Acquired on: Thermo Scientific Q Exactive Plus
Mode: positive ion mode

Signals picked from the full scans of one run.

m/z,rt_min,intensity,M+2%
160.0844,0.70,1.2e6,-
84.0445,0.70,1.2e6,-
108.5707,0.70,1.1e6,-
114.0605,0.70,1.0e6,-
131.5735,0.70,9.9e5,-
257.1244,0.70,9.7e5,-
101.1073,0.70,9.6e5,-
202.6106,0.70,9.4e5,-
295.1501,0.70,8.6e5,-
115.5786,0.70,8.2e5,-
190.1185,0.70,8.1e5,-
116.5864,0.70,8.0e5,-
244.1293,0.70,7.9e5,-
363.1871,0.70,7.6e5,-
212.1029,0.70,7.2e5,-
123.5943,0.70,6.8e5,-
122.5682,0.70,6.2e5,-
347.1924,0.70,4.8e5,-
187.0895,0.70,4.7e5,-
318.1772,0.70,4.6e5,-
279.1549,0.71,3.7e6,-
168.0768,0.71,2.2e6,-
191.1389,0.71,2.1e6,-
224.1322,0.71,1.5e6,-
318.1295,0.71,1.3e6,-
333.1767,0.71,1.2e6,-
170.0924,0.71,1.2e6,-
157.0739,0.71,1.2e6,-
285.1193,0.71,1.1e6,-
182.0924,0.71,9.2e5,-
265.1395,0.71,7.7e5,-
131.0825,0.71,7.2e5,-
83.0606,0.71,6.6e5,-
93.0445,0.71,6.5e5,-
97.0760,0.71,6.5e5,-
271.1038,0.71,5.5e5,-
171.0530,0.72,3.9e6,-
169.0948,0.72,1.5e6,-
347.1212,0.72,1.1e6,-
190.1568,0.72,8.2e5,-
